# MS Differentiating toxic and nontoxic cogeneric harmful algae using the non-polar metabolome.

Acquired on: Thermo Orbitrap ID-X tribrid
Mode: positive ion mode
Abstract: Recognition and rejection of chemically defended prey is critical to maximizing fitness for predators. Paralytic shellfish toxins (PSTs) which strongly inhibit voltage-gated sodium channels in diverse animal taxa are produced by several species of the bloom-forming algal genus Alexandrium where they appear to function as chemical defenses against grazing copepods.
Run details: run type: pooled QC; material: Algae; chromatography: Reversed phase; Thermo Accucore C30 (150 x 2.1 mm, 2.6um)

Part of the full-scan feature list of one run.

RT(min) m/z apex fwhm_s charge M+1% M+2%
1.98 504.389 5.0e6 3 1 26 -
1.98 414.321 4.8e6 3 1 26 -
2.00 512.356 9.6e6 3 1 30 4
2.01 490.374 4.7e8 4 1 29 5
2.03 553.331 3.9e7 3 1 40 9
2.03 631.363 2.2e7 3 1 43 9
2.03 613.352 9.7e6 4 1 40 -
2.03 540.411 4.7e6 3 1 30 -
2.05 504.390 5.5e7 3 1 30 4
2.05 648.390 1.3e7 6 1 44 8
2.05 360.362 1.1e7 3 1 26 3
2.05 496.384 5.9e6 3 1 24 -
2.07 353.389 6.1e6 3 1 24 -
2.15 640.442 1.3e7 3 1 44 8
2.15 856.557 5.3e6 3 1 62 16
2.16 553.331 3.6e7 3 1 39 9
2.16 676.421 2.5e7 3 1 47 10
2.16 613.352 2.0e7 3 1 43 8
2.16 653.345 1.3e7 3 1 45 28
2.16 631.363 9.8e6 3 1 46 10
2.16 718.468 9.6e6 3 1 42 11
2.16 425.266 9.1e6 3 1 22 -
2.16 420.311 7.4e6 3 1 24 -
2.17 648.390 4.3e7 3 1 42 9
2.17 854.493 1.2e7 3 1 43 10
2.17 732.484 5.5e6 3 1 51 15
2.18 654.332 1.0e7 3 1 36 7
2.18 724.410 5.0e6 3 1 40 -
2.21 516.390 1.1e7 3 1 30 4
2.23 642.437 2.2e7 3 1 40 8
2.26 884.588 1.4e7 3 1 56 18
2.26 554.176 9.4e6 3 1 33 27
2.27 870.573 4.3e7 3 1 57 15
2.28 388.394 9.1e6 3 1 28 4
2.29 532.421 5.8e6 3 1 29 -
2.32 518.405 3.5e7 3 1 31 5
2.34 882.525 7.8e6 3 1 43 6
2.35 313.321 8.7e6 3 1 21 -
2.37 901.580 3.7e7 3 1 58 16
2.37 924.656 1.8e7 2 1 59 17
2.37 912.619 1.3e7 3 1 64 22
2.37 381.420 9.6e6 3 1 26 4
2.38 896.625 5.5e7 3 1 57 16
2.41 898.604 7.1e7 3 1 56 18
2.41 691.529 2.6e7 3 1 44 9
2.41 709.540 1.6e7 3 1 43 8
2.41 686.574 1.1e7 3 1 45 9
2.41 704.584 9.0e6 3 1 43 8
2.41 690.533 6.5e6 3 - - -
2.41 832.594 5.4e6 3 1 57 18
2.41 353.266 4.8e6 3 1 25 -
2.43 800.552 1.3e7 3 1 42 12
2.44 822.534 5.8e6 3 1 37 12
2.45 628.195 1.4e7 3 1 33 25
2.46 932.601 1.1e7 3 1 58 25
2.46 937.557 7.9e6 4 1 57 28
2.55 764.510 4.8e6 4 1 50 12
2.56 939.572 7.0e6 3 1 58 27
2.59 951.507 1.0e7 4 1 64 21
2.60 946.552 1.1e8 3 1 58 19
2.60 409.452 1.0e7 3 1 27 5
2.63 428.457 1.3e7 2 1 32 5
2.63 731.630 6.8e6 3 1 49 11
2.63 442.473 6.8e6 2 1 28 -
2.64 341.353 1.2e8 3 1 22 2
2.64 681.698 2.3e7 2 1 47 10
2.64 702.214 1.7e7 3 1 50 34
2.67 1879.102 1.2e7 4 1 115 72
2.68 948.568 4.1e8 4 1 58 19
2.68 953.523 2.7e7 5 1 55 18
2.68 728.510 1.7e7 4 1 42 10
2.69 778.477 1.0e7 4 1 41 10
2.69 788.567 4.9e6 4 1 55 13
2.70 628.478 8.5e6 4 1 34 6
2.70 846.609 7.1e6 8 1 50 17
2.70 840.620 6.2e6 3 1 53 12
2.70 830.614 5.8e6 6 1 56 17
2.72 978.666 2.1e7 4 1 66 20
2.72 832.572 1.4e7 3 1 54 16
2.73 391.284 1.2e7 6 1 27 3
2.74 371.316 1.5e7 9 1 24 3
2.74 747.592 9.1e6 3 1 45 12
2.74 792.518 6.0e6 3 1 50 28
2.74 742.637 5.7e6 3 1 43 12
2.74 730.526 5.1e6 4 1 48 10
2.74 765.603 4.7e6 3 1 41 -
2.75 638.337 9.2e6 3 1 35 6
2.76 950.584 8.7e6 3 1 59 19
2.77 832.594 2.4e7 6 1 50 13
2.79 784.500 5.3e8 3 1 49 14
2.79 789.455 4.5e7 4 1 49 12
2.79 974.584 2.6e7 4 1 59 19
2.79 816.599 2.5e7 7 1 55 14
2.79 1550.966 2.2e7 3 1 92 52
2.79 605.420 6.4e6 3 1 39 8
2.79 1555.921 5.0e6 4 1 106 63
2.80 814.583 1.3e7 7 1 51 -
2.80 812.531 1.0e7 4 1 55 15
2.80 852.620 6.4e6 3 1 59 19
2.81 834.588 8.9e6 3 1 62 16
2.85 818.557 4.3e7 4 1 57 18
2.87 592.461 8.7e6 5 1 34 6
2.88 786.515 4.0e8 4 1 50 15
2.88 976.599 2.5e8 4 1 60 20
2.88 1554.997 9.4e6 3 1 120 58
2.88 1745.081 8.7e6 3 1 116 68
2.88 1935.165 5.6e6 3 1 120 74
2.88 607.436 5.0e6 3 1 44 9
2.89 814.547 9.8e6 5 1 51 14
2.89 718.526 7.0e6 4 1 55 12
2.90 791.470 2.5e7 6 1 51 12
2.90 981.554 5.9e6 7 1 70 20
2.91 776.233 1.9e7 3 1 59 34
2.92 860.603 2.6e7 3 1 57 16
2.93 820.572 2.7e7 3 1 56 16
2.94 854.635 1.3e7 3 1 56 16
2.94 952.599 8.8e6 3 1 54 16
2.96 369.384 5.5e7 6 1 24 3
2.96 456.489 1.4e7 3 1 32 4
2.96 737.761 9.7e6 3 1 48 9
2.96 470.504 7.7e6 3 1 30 4
2.97 716.567 4.1e7 3 1 45 10
2.98 760.572 6.5e6 3 1 47 16
2.99 788.531 1.1e7 3 1 42 12
2.99 836.604 1.1e7 4 1 54 15
3.01 812.531 1.8e8 3 1 51 15
3.01 817.486 2.0e7 4 1 51 15
3.01 770.557 9.8e6 3 1 46 11
3.01 1607.028 5.0e6 3 1 90 43
3.01 574.468 5.0e6 3 1 41 -
3.02 816.598 1.3e7 3 1 54 17
3.02 840.562 9.9e6 3 1 55 15
3.02 856.524 9.4e6 4 1 52 17
3.02 1002.615 7.5e6 4 1 58 22
3.02 956.555 1.9e7 4 1 60 18
3.04 756.493 7.9e6 4 1 45 10
3.05 886.619 5.0e8 4 1 60 20
3.05 656.510 8.9e6 6 1 43 9
3.06 802.583 9.0e6 4 1 56 16
3.06 684.541 5.8e6 6 1 52 8
3.06 726.588 5.0e6 6 1 40 8
3.08 846.588 5.1e7 4 1 58 18
3.11 702.552 1.1e8 4 1 42 10
3.13 814.546 1.6e8 4 1 54 16
3.13 819.502 2.7e7 4 1 52 15
3.13 746.557 1.6e7 4 1 50 11
3.13 1611.059 5.2e6 3 1 87 61
3.14 786.588 6.7e8 4 1 52 15
3.14 842.578 5.7e6 4 1 64 11
3.15 822.588 3.0e7 4 1 57 16
3.16 686.557 6.1e6 3 1 43 9
3.17 782.509 3.3e7 4 1 42 10
3.17 722.557 1.2e7 4 1 40 10
3.17 838.546 4.9e6 3 1 55 16
3.18 622.447 8.9e7 4 1 44 10
3.18 650.478 8.9e6 3 1 47 10
3.18 627.402 6.4e6 4 1 46 9
3.19 888.635 5.2e6 3 1 61 19
3.20 795.502 5.7e6 3 1 48 13
3.21 790.547 3.3e7 4 1 47 15
3.21 850.252 1.2e7 3 1 72 45
3.24 1016.636 1.1e7 4 1 52 14
3.24 894.585 8.1e6 3 1 59 16
3.25 872.604 1.2e9 4 1 60 19
3.25 1744.200 7.8e6 3 1 126 78
3.27 1644.168 7.3e6 3 1 123 64
3.29 1544.138 2.4e7 3 1 106 57
3.29 368.389 5.6e6 5 1 31 -
3.30 772.573 1.7e9 4 1 51 15
3.30 840.562 1.9e7 3 1 43 15
3.30 670.468 9.4e6 4 1 45 10
3.30 616.515 5.2e6 4 - - -
3.32 624.462 7.6e7 4 1 40 11
3.32 672.541 1.1e7 4 1 41 13
3.33 794.554 1.2e7 5 1 50 15
3.33 844.630 4.9e6 5 1 73 21
3.35 800.603 1.6e7 3 1 51 13
3.35 602.499 7.2e6 3 1 34 -
3.39 806.541 1.2e7 4 1 45 13
3.39 874.619 6.1e6 4 1 58 20
3.40 744.599 7.6e7 4 1 47 12
3.40 534.473 4.9e6 3 1 32 5
3.41 397.415 1.3e8 5 1 27 4
3.41 793.823 5.1e7 3 1 52 14
3.41 788.604 1.5e7 4 1 54 16
3.42 484.520 4.1e7 5 1 32 5
3.42 498.536 2.5e7 5 1 34 5
3.42 854.584 6.0e6 4 1 44 16
3.46 799.620 8.9e6 3 1 52 12
3.47 774.588 1.3e7 4 1 55 13
3.48 824.604 6.3e6 3 1 57 15
3.48 626.478 3.2e7 3 1 40 9
3.48 764.604 5.1e6 4 1 51 13
3.49 678.509 5.3e6 4 1 46 14
3.50 784.524 1.3e8 4 1 45 11
3.50 650.478 5.2e7 4 1 43 10
3.50 772.573 3.2e7 6 1 52 12
3.50 884.555 1.1e7 6 1 53 15
3.53 602.499 9.8e7 3 1 38 7
3.53 830.614 4.3e7 3 1 58 17
3.54 786.588 4.9e7 3 1 54 14
3.58 1094.683 8.6e6 4 1 67 19
3.59 814.620 1.5e9 4 1 54 16
3.59 730.583 1.7e8 5 1 46 11
3.60 626.478 2.4e7 4 1 40 8
3.60 924.270 9.5e6 4 1 72 46
3.61 774.588 3.8e7 4 1 47 11
3.61 867.594 1.1e7 6 1 47 17
3.61 900.560 1.0e7 4 1 48 16
3.63 742.547 1.3e7 3 1 43 13
3.63 840.635 6.0e6 4 1 61 16
3.64 752.567 2.1e7 4 1 44 13
3.64 531.408 1.4e7 4 1 33 4
3.64 576.466 6.0e6 4 1 28 -
3.65 714.588 2.0e7 4 1 50 9
3.67 564.429 1.4e7 4 1 33 6
3.67 592.461 1.0e7 4 1 33 7
3.68 652.494 4.4e7 4 1 46 10
3.68 657.449 5.7e6 4 1 51 11
3.69 750.588 2.2e7 4 1 48 12
3.69 664.494 5.6e6 4 1 47 8
3.71 676.494 1.1e8 4 1 47 12
3.71 681.449 1.6e7 4 1 47 11
3.72 704.525 1.7e7 4 1 54 11
3.72 760.201 7.8e6 6 1 58 38
3.73 1144.699 6.2e6 4 1 71 27
3.77 816.634 1.4e7 3 1 58 18
3.78 633.449 6.8e6 2 1 39 11
3.79 628.494 4.6e7 4 1 44 9
3.79 932.631 8.3e6 4 1 50 18
3.81 1070.683 6.4e6 4 1 62 22
3.84 800.604 2.4e9 6 1 53 16
3.84 1600.200 7.2e7 3 1 98 49
3.88 700.572 3.0e7 4 1 43 9
3.88 809.588 2.6e7 8 1 49 13
3.89 822.585 8.5e6 4 1 56 16
3.90 826.619 2.2e7 4 1 50 14
3.90 698.499 5.4e6 4 1 55 13
3.91 678.509 1.8e8 4 1 44 11
3.92 762.528 1.3e7 4 1 46 12
3.93 683.465 9.0e6 4 1 40 14
3.93 772.630 1.5e7 4 1 54 12
3.93 706.541 1.1e7 4 1 47 12
3.95 834.573 3.7e7 5 1 52 14
3.97 952.666 6.9e6 3 1 72 25
4.00 526.567 2.1e7 4 1 37 6
4.01 425.447 1.0e8 5 1 31 4
4.01 512.551 3.5e7 4 1 35 6
4.01 849.886 2.8e7 3 1 55 17
4.02 654.509 1.5e7 4 1 49 11
4.03 802.618 3.2e7 4 1 40 17
4.04 628.494 9.3e6 5 1 42 9
4.04 823.604 1.5e7 4 1 47 12
4.04 578.478 1.2e7 5 1 47 7
4.05 998.289 1.8e7 4 1 96 68
4.10 800.604 1.2e8 8 1 52 -
4.10 812.555 4.6e7 4 1 47 11
4.13 704.525 1.5e8 5 1 50 14
4.13 732.556 1.9e7 5 1 50 13
4.14 680.525 7.4e6 4 1 42 10
4.15 709.480 1.2e7 5 1 49 14
4.15 630.509 1.2e7 4 1 44 10
4.17 795.573 1.7e7 4 1 48 13
4.21 842.650 7.3e7 4 1 56 15
4.21 758.614 2.6e7 5 1 46 11
4.25 834.220 6.6e6 8 1 64 45
4.26 742.619 4.4e7 4 1 46 12
4.27 604.494 1.2e7 4 1 45 7
4.28 680.525 1.9e8 4 1 48 12
4.28 685.480 2.1e7 5 1 46 12
4.28 708.556 1.9e7 5 1 54 13
4.28 770.578 1.9e7 4 1 53 12
4.33 689.550 6.9e6 5 1 43 10
4.33 672.523 4.9e6 6 1 44 4
4.39 730.541 3.9e8 5 1 54 15
4.39 758.572 3.5e7 6 1 53 15
4.39 735.495 2.9e7 7 1 53 14
4.44 580.494 3.3e7 6 1 36 7
4.46 590.514 5.5e7 4 1 41 8
4.46 572.504 1.7e7 6 1 37 7
4.46 766.559 6.0e6 6 1 50 9
4.47 585.449 1.2e7 6 1 37 7
4.47 820.594 1.1e7 4 1 50 13
4.48 792.575 2.2e7 4 1 49 11
4.49 612.496 6.6e6 4 1 43 7
4.49 825.549 5.0e6 3 1 36 12
4.50 656.525 1.1e7 3 1 38 9
4.51 609.449 4.9e6 4 1 46 6
4.52 635.464 4.1e7 6 1 44 8
4.52 604.494 1.4e7 6 1 45 8
4.52 658.541 7.9e6 8 - - -
4.53 828.635 2.0e8 4 1 55 17
4.53 1247.940 6.1e6 6 1 86 45
4.55 630.509 2.1e8 5 1 43 10
4.55 728.604 1.1e8 6 1 46 12
4.56 613.483 6.2e6 6 1 48 9
4.57 1072.307 2.8e7 4 1 101 79
4.60 746.578 1.9e7 4 1 45 10
4.61 751.533 5.7e6 4 1 48 12
4.61 610.184 5.1e6 4 1 39 34
4.62 656.525 7.4e6 6 1 41 9
4.67 732.556 1.7e7 5 1 52 13
4.71 604.530 1.9e7 4 1 43 10
4.72 586.519 7.1e6 4 1 44 8
4.77 540.583 2.8e7 5 1 35 7
4.77 905.949 8.1e6 3 1 63 21
4.77 908.239 7.5e6 4 1 71 52
4.78 453.478 6.4e7 5 1 32 5
4.78 554.598 1.8e7 5 1 34 6
4.79 682.541 4.0e7 5 1 46 12
4.79 687.496 8.1e6 4 1 47 12
4.79 611.465 6.0e6 5 1 43 6
4.80 920.697 7.0e7 4 1 63 22
4.80 606.509 1.8e7 4 1 41 9
4.84 750.559 1.5e8 6 1 51 14
4.84 764.574 1.4e8 6 1 51 -
4.84 680.480 8.2e7 5 1 43 10
4.84 708.512 6.3e7 6 - - -
4.84 663.454 4.8e7 4 1 44 9
4.84 1413.006 3.4e7 4 1 98 45
4.84 1427.021 2.0e7 4 1 99 47
4.84 778.590 9.3e6 5 1 53 18
4.84 736.543 5.7e6 6 1 49 16
4.85 1342.927 1.6e7 3 1 87 44
4.85 1370.958 1.3e7 4 1 92 41
4.86 632.525 1.7e7 6 1 39 8
4.86 685.436 5.2e6 6 1 43 11
4.87 709.515 3.0e7 6 1 27 -
4.87 766.581 2.1e7 6 - - -
5.02 682.541 8.8e6 6 1 47 11
5.02 656.525 7.2e6 7 1 46 10
5.08 632.525 1.9e7 4 1 41 9
5.08 637.480 6.0e6 4 1 42 11
5.13 1146.326 1.4e7 4 1 109 105
5.16 684.203 1.3e7 5 1 58 35
5.19 922.713 1.2e8 4 1 64 21
5.22 719.593 6.5e6 6 1 50 11
5.26 906.682 1.4e8 4 1 61 20
5.27 608.525 8.7e7 4 1 40 8
5.27 613.480 2.0e7 4 1 41 8
5.27 1203.971 7.7e6 4 1 90 33
5.27 591.498 5.2e6 4 1 41 9
5.31 909.537 6.1e7 6 1 73 21
5.31 908.530 5.4e6 6 - - -
5.32 891.527 9.8e6 5 1 72 20
5.32 634.541 8.6e6 5 1 48 10
5.32 996.642 8.0e6 6 1 74 27
5.35 818.591 8.5e6 6 1 48 12
5.38 760.588 5.4e6 4 1 55 14
5.39 526.519 1.2e7 4 1 39 6
5.40 663.496 3.1e7 7 1 47 10
5.40 856.666 1.1e7 5 1 52 19
5.40 1304.003 6.2e6 6 1 93 50
5.40 756.635 5.8e6 5 1 49 12
5.41 658.541 2.9e8 6 1 47 12
5.41 686.572 1.5e7 6 1 44 10
5.41 641.514 7.2e6 5 1 49 11
5.41 313.274 5.2e6 6 1 22 -
5.42 982.257 7.9e6 8 1 74 55
5.42 925.532 4.4e7 5 1 69 16
5.43 774.609 7.9e6 5 1 51 14
5.46 684.556 1.7e8 5 1 48 11
5.47 689.511 1.7e7 6 1 45 12
5.48 712.588 1.0e7 6 1 51 11
5.51 810.603 2.3e7 4 1 58 17
5.52 610.483 5.6e6 4 1 41 10
5.65 930.679 6.1e6 5 1 66 21
5.66 908.698 3.0e8 5 1 62 20
5.67 584.525 1.1e7 4 1 42 6
5.67 589.480 8.4e6 5 1 43 8
5.67 1155.971 6.2e6 4 1 80 29
5.70 481.509 2.3e7 7 1 34 5
5.71 710.572 9.9e6 5 1 50 13
5.71 568.614 9.3e6 7 1 37 7
5.71 582.630 5.9e6 8 1 38 7
5.72 1220.345 1.6e7 4 1 120 -
5.73 660.556 1.2e7 4 1 48 12
5.76 939.548 5.0e7 5 1 74 25
5.77 1026.653 6.7e6 5 1 80 24
5.77 1040.669 5.4e6 5 1 71 28
5.80 1108.817 5.0e6 5 1 77 31
5.83 898.713 1.3e7 4 1 59 18
5.84 644.561 5.1e6 5 1 43 10
5.85 758.222 1.9e7 4 1 68 42
5.88 610.541 7.6e6 4 1 42 9
6.07 1008.786 5.6e6 6 1 64 22
6.12 651.532 7.8e6 5 1 43 11
6.13 646.577 1.8e7 5 1 47 11
6.13 674.608 7.3e6 5 1 50 10
6.13 568.566 5.0e6 5 1 38 7
6.18 565.567 4.8e6 4 1 39 6
6.19 967.579 3.0e7 4 1 76 26
6.19 1054.684 6.4e6 5 1 81 29
6.19 1068.700 5.0e6 5 1 78 29
6.25 924.729 2.2e7 4 1 60 20
6.25 1294.364 1.2e7 4 1 121 -
6.29 884.697 1.6e7 4 1 61 18
6.32 943.499 5.8e6 4 1 72 37
6.33 686.572 1.5e7 5 1 47 12
6.41 878.629 1.2e7 4 1 58 18
